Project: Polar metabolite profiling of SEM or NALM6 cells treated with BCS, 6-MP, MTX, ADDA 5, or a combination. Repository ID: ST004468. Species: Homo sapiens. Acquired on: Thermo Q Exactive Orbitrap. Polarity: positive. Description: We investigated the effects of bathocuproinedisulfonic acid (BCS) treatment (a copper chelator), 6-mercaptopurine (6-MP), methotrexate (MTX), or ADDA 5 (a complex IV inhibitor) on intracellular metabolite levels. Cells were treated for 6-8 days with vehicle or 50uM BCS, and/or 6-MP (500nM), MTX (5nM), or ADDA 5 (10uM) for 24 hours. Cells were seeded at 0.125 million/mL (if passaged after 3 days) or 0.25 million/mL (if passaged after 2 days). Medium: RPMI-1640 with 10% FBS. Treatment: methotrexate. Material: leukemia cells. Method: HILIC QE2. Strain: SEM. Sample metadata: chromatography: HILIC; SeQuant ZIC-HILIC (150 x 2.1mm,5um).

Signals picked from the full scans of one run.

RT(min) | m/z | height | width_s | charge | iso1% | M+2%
10.86 | 360.054 | 3.9e5 | 24 | - | - | -
10.86 | 481.130 | 1.4e5 | 43 | - | - | -
10.89 | 289.066 | 2.9e5 | 21 | - | - | -
10.89 | 408.113 | 2.1e5 | 69 | - | - | -
10.89 | 279.082 | 2.0e5 | 21 | - | - | -
10.91 | 407.043 | 9.2e5 | 7 | - | - | -
10.91 | 329.061 | 8.3e5 | 16 | - | - | -
10.91 | 124.087 | 1.8e5 | 128 | - | - | -
10.91 | 430.108 | 1.6e5 | 21 | - | - | -
10.94 | 385.026 | 1.7e5 | 10 | - | - | -
10.94 | 448.106 | 1.3e5 | 19 | - | - | -
10.96 | 484.129 | 7.8e5 | 18 | 1 | 21 | -
10.96 | 346.076 | 3.0e5 | 27 | - | - | -
10.96 | 299.037 | 2.0e5 | 10 | - | - | -
10.99 | 384.077 | 1.4e6 | 10 | - | - | -
10.99 | 213.087 | 1.4e6 | 6 | - | - | -
10.99 | 185.092 | 1.3e6 | 6 | - | - | -
10.99 | 260.076 | 1.2e6 | 6 | - | - | -
10.99 | 364.098 | 1.1e6 | 6 | - | - | -
10.99 | 239.066 | 8.4e5 | 6 | - | - | -
10.99 | 214.071 | 8.2e5 | 6 | - | - | -
10.99 | 216.087 | 7.4e5 | 6 | - | - | -
10.99 | 195.077 | 7.3e5 | 6 | - | - | -
10.99 | 258.110 | 6.8e5 | 13 | - | - | -
10.99 | 289.055 | 6.6e5 | 6 | - | - | -
10.99 | 233.077 | 6.3e5 | 12 | - | - | -
10.99 | 383.093 | 6.0e5 | 12 | - | - | -
10.99 | 274.103 | 5.2e5 | 10 | - | - | -
10.99 | 259.092 | 5.1e5 | 10 | - | - | -
10.99 | 285.071 | 5.1e5 | 13 | - | - | -
10.99 | 184.067 | 5.0e5 | 18 | - | - | -
10.99 | 320.108 | 4.9e5 | 7 | - | - | -
10.99 | 204.087 | 4.6e5 | 6 | - | - | -
10.99 | 247.093 | 4.4e5 | 13 | - | - | -
10.99 | 185.056 | 4.1e5 | 18 | - | - | -
10.99 | 362.069 | 4.0e5 | 24 | - | - | -
10.99 | 405.113 | 3.8e5 | 7 | - | - | -
10.99 | 415.098 | 3.7e5 | 9 | - | - | -
10.99 | 387.103 | 3.7e5 | 7 | - | - | -
10.99 | 149.071 | 3.2e5 | 6 | - | - | -
10.99 | 137.071 | 2.9e5 | 18 | - | - | -
10.99 | 407.129 | 2.8e5 | 10 | - | - | -
10.99 | 387.064 | 2.8e5 | 16 | - | - | -
10.99 | 167.045 | 2.7e5 | 7 | - | - | -
10.99 | 155.082 | 2.7e5 | 10 | - | - | -
10.99 | 423.124 | 2.3e5 | 16 | - | - | -
10.99 | 295.085 | 2.2e5 | 6 | - | - | -
10.99 | 143.082 | 2.0e5 | 9 | - | - | -
10.99 | 168.066 | 2.0e5 | 10 | - | - | -
10.99 | 177.066 | 1.9e5 | 9 | - | - | -
10.99 | 113.071 | 1.8e5 | 24 | - | - | -
10.99 | 157.061 | 1.7e5 | 43 | - | - | -
10.99 | 229.082 | 1.7e5 | 18 | - | - | -
10.99 | 174.076 | 1.6e5 | 16 | - | - | -
10.99 | 344.097 | 1.5e5 | 19 | - | - | -
10.99 | 198.076 | 1.5e5 | 6 | - | - | -
10.99 | 239.149 | 1.5e5 | 66 | - | - | -
10.99 | 240.050 | 1.5e5 | 35 | - | - | -
10.99 | 389.118 | 1.5e5 | 21 | - | - | -
10.99 | 358.124 | 1.3e5 | 9 | - | - | -
10.99 | 380.118 | 1.3e5 | 27 | - | - | -
11.01 | 467.102 | 3.2e5 | 15 | - | - | -
11.01 | 161.056 | 1.9e5 | 24 | - | - | -
11.04 | 318.081 | 8.8e5 | 15 | - | - | -
11.04 | 449.090 | 2.6e5 | 16 | - | - | -
11.04 | 385.038 | 2.4e5 | 12 | - | - | -
11.04 | 243.061 | 2.2e5 | 18 | - | - | -
11.04 | 161.096 | 1.6e5 | 503 | - | - | -
11.06 | 136.062 | 1.0e6 | 62 | - | - | -
11.06 | 377.082 | 6.2e5 | 53 | 1 | 17 | -
11.06 | 318.093 | 3.6e5 | 13 | - | - | -
11.06 | 389.080 | 3.0e5 | 19 | - | - | -
11.06 | 252.993 | 2.1e5 | 7 | - | - | -
11.06 | 273.037 | 1.9e5 | 16 | - | - | -
11.06 | 363.103 | 1.8e5 | 18 | - | - | -
11.06 | 190.050 | 1.5e5 | 493 | - | - | -
11.09 | 236.076 | 8.9e5 | 19 | - | - | -
11.09 | 135.102 | 7.5e5 | 298 | - | - | -
11.09 | 320.061 | 6.6e5 | 65 | 1 | 16 | -
11.09 | 274.055 | 4.5e5 | 24 | - | - | -
11.09 | 437.092 | 4.5e5 | 44 | 1 | 18 | -
11.09 | 376.098 | 2.1e5 | 18 | - | - | -
11.09 | 385.087 | 1.6e5 | 12 | - | - | -
11.11 | 348.056 | 1.1e6 | 16 | 1 | 17 | -
11.11 | 308.097 | 6.8e5 | 32 | 1 | 12 | -
11.11 | 335.060 | 1.9e5 | 18 | - | - | -
11.11 | 167.034 | 1.8e5 | 18 | - | - | -
11.14 | 313.066 | 1.1e6 | 13 | 1 | 16 | -
11.14 | 349.087 | 6.2e5 | 19 | - | - | -
11.14 | 310.076 | 4.7e5 | 61 | - | - | -
11.14 | 275.039 | 3.4e5 | 15 | - | - | -
11.14 | 222.061 | 3.0e5 | 25 | - | - | -
11.14 | 252.071 | 2.8e5 | 24 | - | - | -
11.14 | 448.120 | 2.5e5 | 60 | - | - | -
11.14 | 370.097 | 2.5e5 | 56 | - | - | -
11.14 | 336.103 | 1.8e5 | 34 | - | - | -
11.16 | 304.066 | 1.2e6 | 22 | 1 | 11 | -
11.16 | 366.102 | 8.3e5 | 16 | - | - | -
11.16 | 627.948 | 4.8e5 | 19 | 1 | 25 | 19
11.16 | 331.077 | 4.3e5 | 31 | - | - | -
11.16 | 286.055 | 3.0e5 | 21 | - | - | -
11.16 | 546.999 | 2.3e5 | 18 | - | - | -
11.16 | 424.108 | 2.1e5 | 85 | - | - | -
11.16 | 81.998 | 1.9e5 | 6 | - | - | -
11.16 | 411.124 | 1.3e5 | 25 | - | - | -
11.18 | 584.088 | 1.5e6 | 13 | 1 | 19 | 6
11.18 | 422.035 | 5.8e5 | 18 | - | - | -
11.18 | 282.082 | 4.2e5 | 19 | - | - | -
11.18 | 180.050 | 4.0e5 | 13 | - | - | -
11.18 | 165.051 | 2.6e5 | 18 | - | - | -
11.18 | 97.029 | 2.6e5 | 15 | - | - | -
11.18 | 348.092 | 2.5e5 | 34 | - | - | -
11.18 | 746.097 | 2.2e5 | 15 | - | - | -
11.18 | 551.952 | 2.2e5 | 26 | - | - | -
11.18 | 567.061 | 1.8e5 | 13 | - | - | -
11.18 | 409.108 | 1.7e5 | 41 | - | - | -
11.18 | 302.050 | 1.4e5 | 53 | - | - | -
11.21 | 292.066 | 2.6e5 | 100 | - | - | -
11.21 | 589.043 | 2.5e5 | 21 | - | - | -
11.21 | 753.969 | 2.0e5 | 18 | - | - | -
11.21 | 479.114 | 2.0e5 | 18 | - | - | -
11.21 | 139.018 | 1.4e5 | 26 | - | - | -
11.21 | 172.141 | 1.3e5 | 474 | - | - | -
11.21 | 410.025 | 1.3e5 | 10 | - | - | -
11.23 | 314.108 | 6.1e5 | 22 | - | - | -
11.23 | 589.009 | 4.2e5 | 16 | 1 | 27 | -
11.23 | 461.103 | 2.4e5 | 16 | - | - | -
11.23 | 97.027 | 1.3e5 | 16 | - | - | -
11.26 | 291.129 | 6.0e5 | 13 | - | - | -
11.26 | 277.066 | 4.8e5 | 28 | - | - | -
11.26 | 759.974 | 2.8e5 | 21 | 1 | 36 | -
11.26 | 268.066 | 2.2e5 | 18 | - | - | -
11.26 | 476.102 | 1.8e5 | 15 | - | - | -
11.28 | 318.045 | 2.3e5 | 13 | - | - | -
11.28 | 298.055 | 1.5e5 | 19 | - | - | -
11.31 | 348.070 | 1.3e6 | 28 | 1 | 12 | -
11.31 | 376.087 | 2.3e5 | 40 | - | - | -
11.31 | 261.061 | 1.6e5 | 35 | - | - | -
11.31 | 287.039 | 1.3e5 | 25 | - | - | -
11.33 | 426.991 | 1.4e5 | 22 | - | - | -
11.33 | 155.034 | 1.3e5 | 19 | - | - | -
11.36 | 251.087 | 6.2e5 | 21 | - | - | -
11.36 | 442.063 | 3.4e5 | 43 | - | - | -
11.36 | 184.082 | 2.1e5 | 28 | - | - | -
11.36 | 303.047 | 1.9e5 | 12 | - | - | -
11.36 | 382.078 | 1.6e5 | 25 | - | - | -
11.38 | 335.071 | 5.4e5 | 15 | - | - | -
11.38 | 316.066 | 2.8e5 | 44 | - | - | -
11.38 | 317.061 | 2.7e5 | 18 | - | - | -
11.38 | 438.123 | 1.9e5 | 19 | - | - | -
11.38 | 706.015 | 1.4e5 | 10 | - | - | -
11.38 | 364.065 | 1.3e5 | 15 | - | - | -
11.40 | 206.114 | 2.2e5 | 31 | - | - | -
11.43 | 159.040 | 6.0e5 | 12 | - | - | -
11.43 | 88.039 | 3.7e5 | 13 | - | - | -
11.43 | 359.069 | 3.3e5 | 13 | - | - | -
11.43 | 116.034 | 2.3e5 | 15 | - | - | -
11.43 | 447.018 | 2.2e5 | 28 | - | - | -
11.43 | 243.026 | 1.3e5 | 12 | - | - | -
11.43 | 74.024 | 1.3e5 | 15 | - | - | -
11.43 | 744.082 | 1.2e5 | 15 | - | - | -
11.45 | 181.024 | 2.7e5 | 13 | - | - | -
11.45 | 308.061 | 2.6e5 | 15 | - | - | -
11.45 | 319.113 | 2.3e5 | 12 | - | - | -
11.45 | 363.067 | 2.0e5 | 16 | - | - | -
11.45 | 202.035 | 1.8e5 | 15 | - | - | -
11.45 | 334.088 | 1.6e5 | 16 | - | - | -
11.48 | 391.044 | 6.7e5 | 15 | 1 | 15 | -
11.48 | 211.035 | 2.8e5 | 12 | - | - | -
11.48 | 395.999 | 1.9e5 | 15 | - | - | -
11.50 | 375.114 | 4.4e5 | 13 | - | - | -
11.50 | 269.038 | 2.9e5 | 12 | - | - | -
11.50 | 362.119 | 2.0e5 | 16 | - | - | -
11.53 | 296.097 | 1.3e6 | 6 | - | - | -
11.53 | 231.097 | 8.4e5 | 6 | - | - | -
11.53 | 242.066 | 5.3e5 | 6 | - | - | -
11.53 | 249.108 | 5.0e5 | 4 | - | - | -
11.53 | 289.055 | 4.0e5 | 6 | - | - | -
11.53 | 213.087 | 3.4e5 | 6 | - | - | -
11.53 | 505.069 | 3.3e5 | 6 | - | - | -
11.53 | 195.077 | 2.9e5 | 6 | - | - | -
11.53 | 360.113 | 2.9e5 | 13 | - | - | -
11.53 | 258.110 | 2.2e5 | 4 | - | - | -
11.53 | 441.079 | 1.9e5 | 16 | - | - | -
11.53 | 241.082 | 1.8e5 | 10 | - | - | -
11.53 | 164.103 | 1.6e5 | 10 | - | - | -
11.53 | 205.082 | 1.6e5 | 15 | - | - | -
11.53 | 330.043 | 1.4e5 | 25 | - | - | -
11.53 | 217.082 | 1.3e5 | 9 | - | - | -
11.55 | 365.069 | 6.0e5 | 13 | - | - | -
11.55 | 307.066 | 2.8e5 | 13 | - | - | -
11.58 | 242.642 | 1.1e6 | 16 | 2 | 22 | -
11.58 | 350.155 | 3.1e5 | 12 | - | - | -
11.58 | 343.054 | 3.1e5 | 12 | - | - | -
11.58 | 162.040 | 2.9e5 | 62 | - | - | -
11.58 | 287.087 | 2.7e5 | 13 | - | - | -
11.58 | 470.114 | 2.2e5 | 44 | - | - | -
11.58 | 243.050 | 1.7e5 | 18 | - | - | -
11.58 | 262.056 | 1.5e5 | 35 | - | - | -
11.58 | 484.276 | 1.5e5 | 16 | - | - | -
